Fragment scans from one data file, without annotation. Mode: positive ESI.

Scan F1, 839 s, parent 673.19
  510.319;2454
  525.272;1637
  544.351;1689
  557.325;2267
  629.418;1718
  654.272;10000
  655.303;8003
  656.397;3291
  662.829;1603
  663.848;2515

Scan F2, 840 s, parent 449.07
  223.105;6436
  365.291;894
  381.155;4773
  403.017;10000
  414.250;804
  430.274;1342
  431.242;2003
  432.328;1370
  439.000;1259
  440.116;1135

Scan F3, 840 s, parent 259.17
  104.137;1833
  140.076;3352
  141.080;3206
  214.138;3738
  215.178;2118
  222.160;1862
  223.115;2102
  240.202;5005
  241.147;10000
  242.160;3313

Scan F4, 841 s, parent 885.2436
  544.226;428
  645.400;10000
  646.492;746
  842.295;370
  843.410;504
  867.490;646
  868.406;1240
  869.383;1344
  870.469;875

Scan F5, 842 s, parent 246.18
  112.130;1174
  129.153;2068
  146.186;3828
  158.119;441
  172.225;796
  175.153;494
  199.166;485
  227.188;680
  228.284;1848
  229.207;10000

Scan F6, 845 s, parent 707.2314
  365.166;8540
  366.222;6558
  561.404;4111
  579.350;3113
  594.176;3313
  664.319;3618
  665.369;2808
  690.327;10000
  691.314;8071
  692.154;5020

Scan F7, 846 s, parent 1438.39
  1242.784;5698
  1347.349;4861
  1393.334;4412
  1403.973;4326
  1408.442;8730
  1411.857;5527
  1419.036;4783
  1419.842;7393
  1421.745;10000
  1425.992;5239

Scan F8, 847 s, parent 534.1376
  191.064;6470
  192.021;10000
  362.216;3569
  414.279;2023
  416.417;2205
  515.300;8960
  516.304;7798
  517.287;1910
  524.198;4529
  524.924;1876

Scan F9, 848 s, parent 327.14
  195.214;1500
  229.226;10000
  280.136;1090
  281.227;1359
  282.217;1442
  283.195;1560
  308.160;5981
  309.109;2815
  310.253;1099
  317.071;1700

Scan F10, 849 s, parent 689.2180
  347.144;2076
  366.211;1772
  509.175;1963
  510.236;5117
  527.255;4199
  528.273;10000
  529.284;1787
  629.543;2053
  630.263;7939
  672.321;3521

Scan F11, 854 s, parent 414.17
  212.221;1798
  301.204;6924
  323.228;1567
  353.213;3818
  369.258;2394
  377.236;2019
  395.260;10000
  396.216;9990
  397.100;2595
  403.746;1685

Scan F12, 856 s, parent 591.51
  461.187;1835
  471.267;1835
  475.312;2159
  476.332;2152
  477.376;2026
  572.378;10000
  573.313;8521
  574.263;3271
  581.499;3660
  582.324;2507

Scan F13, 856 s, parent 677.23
  529.334;2081
  562.325;1599
  563.342;1543
  616.230;1869
  631.796;2488
  632.607;2025
  658.328;9360
  659.344;10000
  660.347;3491
  667.243;2878

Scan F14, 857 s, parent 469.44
  338.208;1453
  340.310;1824
  349.191;1238
  411.418;1116
  439.029;1602
  450.248;3887
  451.302;6973
  452.230;2573
  460.042;10000
  460.874;3530

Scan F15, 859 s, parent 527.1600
  347.188;7837
  348.218;942
  365.175;10000
  366.276;1210
  407.151;594
  467.240;6191
  468.275;1060
  508.525;544
  509.264;3330
  510.262;758

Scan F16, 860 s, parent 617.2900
  501.334;2698
  556.250;1860
  557.226;10000
  558.224;4795
  572.389;2284
  581.237;1715
  598.321;9424
  599.326;7534
  600.309;2206
  607.637;2734

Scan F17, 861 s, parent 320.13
  204.218;4326
  229.172;3706
  230.098;1084
  231.115;2849
  260.159;1510
  261.133;3965
  274.187;1769
  301.194;10000
  302.199;3333
  303.190;4993

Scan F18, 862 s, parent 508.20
  166.197;3337
  303.228;1243
  345.296;1426
  347.205;10000
  407.135;1311
  426.346;2185
  489.262;3496
  490.274;4580
  491.293;2186
  498.555;3142

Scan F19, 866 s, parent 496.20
  376.004;2452
  381.197;2507
  383.299;2627
  436.290;2441
  451.440;2365
  477.203;9590
  478.243;10000
  479.276;3174
  486.156;6045
  487.068;9741

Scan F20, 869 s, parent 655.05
  525.348;2223
  526.410;1918
  539.366;1486
  594.177;1473
  596.348;1924
  610.365;2598
  636.235;10000
  637.290;6406
  638.261;2085
  645.118;3096

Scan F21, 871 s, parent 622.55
  493.240;1853
  506.377;2418
  508.450;1604
  562.256;1810
  577.450;2122
  578.476;1888
  603.283;10000
  604.357;8232
  605.368;3999
  612.479;2598

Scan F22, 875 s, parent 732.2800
  585.399;1869
  617.383;2211
  671.319;3250
  687.465;2881
  688.375;3198
  689.332;1747
  696.444;2230
  713.378;8223
  714.376;10000
  715.359;6597

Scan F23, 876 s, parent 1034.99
  645.046;3037
  810.815;3525
  977.331;2693
  978.543;2764
  990.335;5562
  991.420;2834
  1004.569;3950
  1015.805;10000
  1016.591;4409
  1017.545;9053

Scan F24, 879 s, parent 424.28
  237.206;4761
  310.229;2566
  334.202;2910
  335.165;2429
  365.294;5591
  387.265;2637
  405.183;10000
  406.229;6860
  407.298;3916
  414.495;5635

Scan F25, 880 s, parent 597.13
  434.215;4089
  483.225;4075
  515.248;3027
  538.461;4319
  552.217;4875
  553.141;2866
  578.297;10000
  579.271;9565
  580.184;5381
  587.346;4202

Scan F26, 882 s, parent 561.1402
  399.039;2230
  433.094;3184
  512.903;2441
  517.205;2368
  525.202;2367
  531.406;2583
  543.260;10000
  544.277;8955
  545.267;5171
  552.516;2881

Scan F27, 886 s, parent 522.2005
  162.079;2017
  179.161;605
  180.192;10000
  477.377;315
  486.385;363
  503.249;1429
  504.370;1384
  505.405;773
  512.056;1089
  513.099;1042

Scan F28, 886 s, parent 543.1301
  381.123;2917
  428.316;2177
  429.298;2003
  498.583;3125
  524.351;5908
  525.359;10000
  526.346;2654
  532.730;3879
  533.750;7881
  534.492;3218

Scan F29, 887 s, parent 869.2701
  687.340;3413
  705.263;7954
  737.557;2003
  806.702;2690
  807.309;10000
  808.358;3364
  847.578;6895
  848.411;6357
  849.411;4075
  857.298;2373

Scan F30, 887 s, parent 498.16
  365.247;2452
  366.303;2703
  369.323;3184
  378.228;3840
  383.264;2615
  479.275;7944
  480.260;10000
  481.281;4849
  488.517;8271
  489.511;5117

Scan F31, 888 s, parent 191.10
  123.010;797
  127.138;847
  131.072;723
  144.121;1604
  145.049;884
  170.167;1849
  172.156;4817
  173.090;10000
  174.157;4475
  182.026;5430

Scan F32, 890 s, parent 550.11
  207.032;8794
  208.101;3572
  430.126;3687
  436.339;2842
  513.240;2769
  531.262;9692
  532.262;10000
  533.324;3386
  540.053;6372
  548.608;5596

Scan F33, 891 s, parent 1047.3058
  816.616;2805
  848.956;2742
  929.450;3206
  1005.503;3333
  1008.427;3291
  1026.079;3621
  1027.259;5815
  1030.244;6436
  1031.295;10000
  1032.489;3000

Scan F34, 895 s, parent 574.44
  427.331;2103
  444.454;1730
  445.378;2605
  458.356;1808
  460.429;2810
  529.416;2004
  555.314;10000
  556.350;7852
  557.298;4880
  564.500;3779

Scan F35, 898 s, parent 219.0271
  148.193;3296
  155.115;897
  159.166;1361
  173.212;2788
  175.212;4990
  176.213;839
  182.124;654
  183.102;604
  200.150;7686
  201.154;10000

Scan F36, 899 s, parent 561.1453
  431.233;1910
  444.367;2286
  445.299;1838
  515.171;2686
  523.374;1879
  541.372;10000
  542.300;8564
  543.336;3074
  549.768;2411
  550.594;4746

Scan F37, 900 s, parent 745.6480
  403.139;3506
  599.319;3411
  617.442;2620
  630.395;2231
  631.333;2764
  701.381;2583
  702.455;2242
  726.679;7246
  727.509;9800
  728.379;10000

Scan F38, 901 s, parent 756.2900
  609.475;2140
  625.248;2463
  626.618;2688
  641.342;2979
  711.285;2551
  712.472;3345
  721.538;2133
  737.319;5820
  738.372;10000
  739.457;9380

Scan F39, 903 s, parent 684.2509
  537.292;1693
  554.302;2632
  568.374;3020
  569.496;2032
  570.303;2023
  639.417;2886
  641.326;1917
  665.287;10000
  666.243;8999
  667.279;4392

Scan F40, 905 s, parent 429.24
  228.162;6030
  248.948;2321
  339.256;2595
  370.422;2330
  410.202;8164
  411.338;10000
  412.394;5801
  419.193;3728
  420.019;5552
  421.012;6528

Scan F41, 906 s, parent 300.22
  187.147;2988
  211.117;5396
  228.237;1901
  253.091;1864
  254.102;1790
  255.112;2130
  271.178;4612
  281.099;4529
  282.179;6021
  283.131;10000

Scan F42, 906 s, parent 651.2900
  503.316;1619
  520.462;1667
  522.411;1936
  606.390;2310
  607.401;1946
  614.542;1733
  632.322;10000
  633.323;8384
  634.339;3679
  641.488;3970

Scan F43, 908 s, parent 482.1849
  350.215;2761
  362.243;2612
  369.121;2642
  437.252;2427
  463.249;9736
  464.269;10000
  465.210;4539
  472.142;5005
  473.115;6104
  473.964;3000

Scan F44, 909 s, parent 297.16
  164.162;823
  168.186;2051
  226.157;811
  236.979;10000
  278.140;3123
  279.194;2351
  280.275;1091
  281.262;803
  289.155;1158
  290.175;1225

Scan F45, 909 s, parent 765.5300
  262.104;2644
  636.500;3096
  690.159;3616
  720.586;3274
  721.505;3452
  722.357;2394
  746.398;10000
  747.363;9463
  748.363;8745
  749.418;5293

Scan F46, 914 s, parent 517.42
  345.109;3977
  345.954;3267
  354.254;3296
  370.236;2971
  388.302;3318
  435.444;4219
  498.297;7588
  499.277;10000
  500.268;4016
  507.497;7520

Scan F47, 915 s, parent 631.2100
  468.286;2275
  502.425;2137
  515.429;2605
  517.499;1804
  586.256;2832
  594.358;1638
  612.348;10000
  613.306;9385
  614.323;3062
  621.151;5420

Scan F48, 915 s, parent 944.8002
  604.108;1664
  800.357;1610
  831.447;2186
  832.744;1978
  901.371;2717
  902.482;3477
  903.407;2474
  927.401;4932
  928.423;8389
  929.515;10000

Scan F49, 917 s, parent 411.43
  212.215;7681
  246.109;2424
  291.112;5352
  320.212;2742
  321.166;5190
  322.176;3333
  351.133;10000
  392.267;6699
  393.201;7754
  394.201;6382

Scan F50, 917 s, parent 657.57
  509.302;2025
  527.356;2039
  528.310;3201
  541.559;4409
  612.262;1947
  613.247;1851
  638.322;8726
  639.330;10000
  640.368;3669
  647.713;2161

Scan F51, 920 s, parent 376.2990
  226.240;2051
  228.909;2478
  260.271;2527
  285.215;4114
  316.202;8457
  331.155;2690
  332.136;2036
  357.250;10000
  358.235;8037
  359.178;2610

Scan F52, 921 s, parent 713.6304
  567.304;1841
  598.463;1846
  600.477;3071
  669.273;2610
  670.307;1943
  684.581;1814
  695.342;10000
  696.316;7739
  697.659;4280
  704.259;2130

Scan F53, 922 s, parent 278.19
  187.155;551
  203.225;507
  231.189;924
  232.216;1231
  233.173;838
  235.240;548
  249.058;710
  259.126;7271
  260.266;10000
  261.269;992

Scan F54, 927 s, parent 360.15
  228.186;2952
  229.182;3552
  263.027;3069
  325.233;3513
  341.187;10000
  342.154;5342
  343.239;3181
  350.220;8052
  350.965;8174
  351.920;4504

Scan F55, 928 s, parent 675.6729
  407.213;3186
  467.009;2905
  527.214;3560
  528.247;3816
  559.363;2461
  561.524;1969
  631.402;1958
  656.403;7939
  657.413;10000
  658.426;6123

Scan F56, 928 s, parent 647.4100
  482.272;1990
  499.319;2135
  527.348;2502
  602.417;2323
  603.335;2072
  611.402;1967
  628.353;9883
  629.420;10000
  630.467;4363
  637.139;2688

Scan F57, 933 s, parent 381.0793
  202.192;5186
  266.902;3545
  320.782;4033
  362.062;5439
  362.766;4912
  364.417;6489
  366.059;3406
  371.230;3472
  372.203;10000
  372.911;3730

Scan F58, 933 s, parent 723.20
  380.293;2057
  381.100;6064
  595.359;1520
  662.672;1361
  678.388;2260
  679.295;2761
  687.332;1794
  704.367;7461
  705.359;10000
  706.317;5342

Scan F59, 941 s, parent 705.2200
  543.344;4290
  575.308;2056
  590.313;1711
  645.246;3147
  660.437;1907
  685.393;4912
  686.347;10000
  687.336;8589
  688.353;3677
  695.569;1896

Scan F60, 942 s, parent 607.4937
  265.121;1899
  418.286;1443
  435.349;10000
  477.245;1829
  571.416;1567
  588.355;6387
  589.336;6631
  590.286;5234
  597.604;2302
  598.596;2214

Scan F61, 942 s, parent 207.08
  147.003;906
  162.072;2585
  166.043;1026
  179.174;1315
  188.101;4675
  189.053;10000
  190.106;3354
  191.209;1238
  198.067;942
  200.978;957

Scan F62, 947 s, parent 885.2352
  542.096;2416
  543.199;7217
  738.372;2625
  839.443;2776
  841.397;3071
  849.346;2798
  865.688;5835
  866.532;8281
  867.472;10000
  868.396;5415

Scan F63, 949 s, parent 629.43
  482.259;2192
  500.313;2532
  513.282;4302
  516.376;2430
  569.447;2290
  610.376;10000
  611.381;7949
  612.309;3223
  619.217;5913
  622.268;4397

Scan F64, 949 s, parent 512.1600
  365.186;2629
  374.130;2781
  392.165;10000
  451.327;2388
  452.129;4817
  493.303;3743
  494.307;5659
  495.284;2078
  502.216;3176
  503.016;5352

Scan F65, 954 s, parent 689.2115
  347.189;2605
  365.170;2472
  509.223;5498
  510.254;1024
  527.250;10000
  528.267;2046
  569.146;946
  629.307;5952
  630.299;1683
  671.378;2080

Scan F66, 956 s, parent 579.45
  416.305;2076
  448.520;2152
  449.278;1958
  450.327;3125
  463.490;1969
  534.417;4158
  560.339;10000
  561.232;6768
  562.176;2537
  569.509;3252

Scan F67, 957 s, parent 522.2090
  162.175;2000
  180.156;10000
  181.175;6021
  182.040;1587
  353.296;4182
  505.442;5303
  506.394;4089
  507.317;2185
  513.712;1686
  514.596;3069

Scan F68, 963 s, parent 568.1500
  223.964;2947
  225.039;3325
  226.118;2915
  439.318;3127
  450.231;2517
  549.240;10000
  550.229;8320
  551.203;3879
  558.116;6230
  558.977;3743

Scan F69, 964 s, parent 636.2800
  504.287;1991
  520.431;2167
  591.351;3188
  592.314;2517
  599.371;2720
  617.169;10000
  618.318;8975
  619.350;5830
  626.133;4045
  627.100;4153

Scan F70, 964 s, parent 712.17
  527.154;2188
  565.257;1957
  582.398;2430
  596.439;2515
  667.356;1965
  692.405;6943
  693.366;10000
  694.389;6123
  695.302;2035
  701.784;2135

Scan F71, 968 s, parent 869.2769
  526.240;2040
  527.239;10000
  706.288;3606
  754.436;2477
  808.233;3389
  809.224;2598
  825.424;2542
  850.388;6001
  851.383;8789
  852.379;4424

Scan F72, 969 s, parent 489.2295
  357.219;2539
  360.303;1611
  374.238;1930
  375.309;1510
  399.142;1871
  470.281;8921
  471.308;10000
  472.258;3369
  478.764;2126
  480.586;5449

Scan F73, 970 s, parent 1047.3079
  543.268;1959
  915.312;2646
  981.972;2100
  1003.338;3936
  1023.273;2042
  1026.194;2764
  1028.430;10000
  1029.386;6050
  1030.429;3938
  1034.722;2646

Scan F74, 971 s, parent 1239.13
  821.656;3445
  993.065;4792
  1025.546;3496
  1167.960;3918
  1188.391;4197
  1196.149;4846
  1206.564;5879
  1219.445;10000
  1220.780;3582
  1228.592;3494

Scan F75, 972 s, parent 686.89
  557.355;2322
  570.308;1997
  572.368;2109
  641.201;3394
  643.343;2079
  667.375;10000
  668.406;9517
  669.370;5669
  670.271;1997
  676.716;2581

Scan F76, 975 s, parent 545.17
  365.248;10000
  382.309;2258
  416.289;2295
  526.276;9897
  527.333;9629
  528.305;5806
  529.248;2355
  534.683;2810
  535.309;3157
  536.028;3884

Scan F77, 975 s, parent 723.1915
  381.144;2476
  382.123;3987
  383.087;1963
  610.265;2145
  680.432;1840
  681.449;1807
  706.343;5425
  707.398;10000
  708.337;5225
  715.285;2257

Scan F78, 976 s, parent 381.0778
  202.086;7627
  203.098;10000
  292.083;1803
  293.163;1326
  294.211;2404
  364.270;4929
  365.259;3560
  366.244;1255
  373.129;3184
  374.042;3689

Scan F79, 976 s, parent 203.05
  82.046;738
  112.126;1362
  113.085;688
  118.099;971
  132.080;695
  142.017;10000
  143.140;2157
  158.141;2139
  184.073;1010
  186.214;966

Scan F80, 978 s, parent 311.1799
  210.233;966
  213.189;1752
  265.101;1273
  266.152;931
  274.224;1882
  292.140;10000
  293.194;4395
  294.257;918
  301.162;1740
  302.028;1581

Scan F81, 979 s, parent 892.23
  549.219;2256
  607.233;2256
  744.448;2903
  745.311;2930
  770.868;2303
  847.529;2891
  872.591;4978
  873.484;8145
  874.446;10000
  875.415;4707

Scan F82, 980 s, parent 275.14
  118.133;3198
  157.100;2925
  158.182;3621
  175.094;3188
  186.150;4531
  215.121;1459
  229.122;4722
  257.238;6025
  258.304;2888
  259.272;10000

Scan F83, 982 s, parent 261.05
  84.094;1339
  129.125;5679
  147.124;1931
  170.087;539
  197.220;694
  214.135;723
  242.133;10000
  243.158;6689
  244.173;1260
  251.130;641

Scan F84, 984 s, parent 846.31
  726.136;1692
  727.351;2429
  731.440;1714
  732.356;1707
  801.326;3264
  802.433;2372
  816.345;1971
  827.394;7056
  828.354;10000
  829.386;5146

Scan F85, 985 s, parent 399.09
  250.147;10000
  286.241;1248
  298.149;4343
  308.089;1141
  354.213;978
  380.288;1986
  381.232;1855
  382.080;930
  389.106;1313
  390.057;1703

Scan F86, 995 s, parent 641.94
  511.381;2036
  525.383;1940
  526.362;1995
  527.446;3198
  622.452;4656
  623.397;10000
  624.408;7676
  625.498;2179
  631.570;2642
  632.551;2057

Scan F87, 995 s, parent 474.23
  311.188;1533
  326.246;1643
  327.285;1539
  345.341;3037
  360.240;2231
  416.251;1427
  438.236;1731
  455.308;10000
  456.253;8130
  464.418;5156

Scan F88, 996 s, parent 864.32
  521.068;2539
  717.385;2532
  734.401;2159
  819.475;2642
  820.446;2805
  821.365;2000
  828.374;2062
  845.463;7861
  846.450;10000
  847.469;6045

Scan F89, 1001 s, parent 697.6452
  527.224;10000
  528.330;1503
  550.204;1779
  565.333;1316
  568.405;1686
  569.307;1299
  652.428;1674
  678.281;6211
  679.350;5142
  680.375;2527

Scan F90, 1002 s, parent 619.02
  456.240;2268
  503.446;2588
  560.275;3528
  574.350;2532
  582.339;2310
  599.706;3259
  600.375;10000
  601.373;7852
  609.195;2759
  610.008;2241

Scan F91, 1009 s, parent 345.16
  175.157;2218
  197.048;2273
  213.144;2505
  245.185;2222
  255.138;3950
  264.185;4087
  326.204;7227
  327.188;10000
  328.275;3904
  336.217;6831

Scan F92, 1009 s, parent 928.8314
  673.401;1771
  782.248;2041
  868.373;2185
  884.633;2211
  885.375;1755
  908.636;1644
  909.415;3406
  910.392;10000
  911.513;8960
  912.504;1865

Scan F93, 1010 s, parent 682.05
  534.204;2393
  551.583;2690
  552.467;2590
  581.360;4895
  637.366;3054
  662.376;7510
  663.362;10000
  664.349;6909
  665.468;2979
  671.924;3667

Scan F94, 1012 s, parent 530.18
  347.079;2460
  349.209;3975
  365.097;3320
  366.158;2489
  367.200;6895
  469.255;5767
  511.270;10000
  512.266;6323
  520.151;3442
  521.126;3940

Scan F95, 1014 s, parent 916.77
  574.022;872
  645.396;10000
  646.420;4688
  647.401;931
  673.368;5991
  674.443;2747
  755.342;632
  897.329;1064
  898.351;2527
  899.429;1460

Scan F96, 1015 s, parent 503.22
  356.321;2157
  374.390;2170
  443.389;2120
  458.371;2595
  467.295;2097
  484.344;10000
  485.305;8525
  486.270;2739
  493.118;6855
  493.856;3074

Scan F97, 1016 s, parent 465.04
  303.215;3418
  350.278;2524
  406.333;2360
  408.373;2678
  418.918;4486
  421.330;2847
  447.317;10000
  448.331;5359
  456.189;6546
  456.956;7077

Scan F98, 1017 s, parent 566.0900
  437.302;2003
  446.133;2825
  450.335;2104
  452.325;2505
  505.738;1898
  547.234;10000
  548.247;9844
  549.297;4275
  555.924;7397
  556.919;4294

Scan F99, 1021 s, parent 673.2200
  509.244;3386
  510.283;9248
  557.371;4233
  559.544;3040
  628.307;3330
  629.349;2991
  654.389;9922
  655.296;10000
  656.329;4534
  663.096;4133

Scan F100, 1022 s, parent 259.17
  90.108;2467
  104.132;3691
  129.154;4958
  139.992;3640
  213.178;2284
  214.191;3826
  222.194;2568
  240.163;8467
  241.193;10000
  242.136;5566

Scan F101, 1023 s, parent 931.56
  607.100;3401
  645.272;2269
  661.406;3167
  689.431;2249
  759.420;3843
  769.412;2168
  886.244;2625
  912.379;6572
  913.434;10000
  914.357;7749

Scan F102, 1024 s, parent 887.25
  645.440;10000
  646.542;1410
  658.255;956
  826.353;666
  863.718;835
  864.637;881
  867.452;1514
  868.464;4521
  869.500;2037
  870.461;1471

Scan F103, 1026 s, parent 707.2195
  365.185;10000
  366.201;9624
  367.285;1013
  561.520;360
  689.321;558
  690.345;1099
  691.401;1200
  692.380;709
  699.677;307

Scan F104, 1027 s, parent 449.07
  320.254;1434
  333.215;1552
  334.229;1427
  358.103;1685
  390.452;1465
  404.291;1832
  430.195;9854
  431.204;5742
  439.081;10000
  440.052;3369

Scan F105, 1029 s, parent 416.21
  285.268;1897
  288.239;1752
  303.240;1274
  304.273;3372
  326.118;1548
  371.242;1617
  397.178;10000
  398.205;8701
  399.281;3057
  400.268;1263

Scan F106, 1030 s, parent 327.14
  226.188;1072
  229.145;10000
  237.110;855
  266.121;824
  280.205;1213
  281.296;844
  282.222;856
  283.193;1334
  308.205;5923
  309.208;3672

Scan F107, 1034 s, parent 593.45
  445.248;1632
  464.253;2637
  477.231;2452
  479.415;2776
  548.502;2559
  556.256;1776
  574.356;10000
  575.265;5962
  576.294;3582
  583.225;2059

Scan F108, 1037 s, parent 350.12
  187.170;3274
  259.213;3206
  289.246;5205
  304.343;2145
  305.212;3105
  306.134;2610
  321.238;1926
  331.215;10000
  332.217;5146
  333.138;2424

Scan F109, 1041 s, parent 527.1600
  347.179;8218
  348.220;1076
  365.199;10000
  366.261;1478
  407.163;700
  467.235;6304
  468.208;1289
  508.414;640
  509.227;3660
  510.252;951

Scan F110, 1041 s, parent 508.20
  166.175;1268
  310.278;819
  345.275;898
  347.223;10000
  426.318;1322
  489.234;2527
  490.244;3474
  491.182;1279
  498.100;2822
  499.104;3125

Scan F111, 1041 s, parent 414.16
  216.260;696
  234.103;1298
  252.210;675
  301.174;991
  323.263;549
  353.220;575
  378.214;989
  395.240;1597
  396.175;10000
  397.144;716

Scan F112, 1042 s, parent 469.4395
  340.187;1270
  424.361;1277
  438.835;2708
  446.174;1349
  450.200;4214
  451.230;4236
  454.324;2031
  457.288;2408
  459.443;2047
  460.060;10000

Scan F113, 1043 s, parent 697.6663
  486.387;1929
  512.306;1925
  527.194;3486
  552.291;2325
  583.384;2279
  654.370;2272
  680.312;9346
  681.339;10000
  682.296;5552
  689.753;3525

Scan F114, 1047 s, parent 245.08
  86.071;3259
  112.153;3518
  146.170;4724
  185.153;3115
  199.227;1422
  200.162;4324
  226.259;5391
  227.241;10000
  228.233;3242
  235.893;2382

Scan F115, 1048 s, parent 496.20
  367.272;2771
  380.295;2458
  382.269;3742
  437.364;2035
  451.307;2669
  477.279;10000
  478.206;6554
  479.314;2791
  486.098;6672
  486.959;4192

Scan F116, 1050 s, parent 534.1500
  191.069;6948
  192.027;2534
  362.272;6265
  489.306;2323
  515.303;10000
  516.300;7485
  517.301;2205
  523.814;2365
  524.609;4905
  532.591;3127

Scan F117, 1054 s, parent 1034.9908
  644.426;2749
  851.396;3154
  853.512;3569
  968.925;3909
  990.580;3303
  991.442;3096
  999.510;3271
  1011.338;2932
  1016.426;8516
  1017.522;10000

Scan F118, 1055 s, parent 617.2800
  470.266;1858
  485.450;2007
  488.351;1790
  557.332;3416
  572.408;2512
  598.373;10000
  599.409;7222
  600.379;2366
  607.182;3464
  608.056;1914

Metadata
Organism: Bacillus
Acquired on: LTQ FT
Run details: method: nanoDESI LTQ FT; material: bacterial colony
Dataset: MS/MS networking guided analysis of molecule and gene cluster families - Figure 1
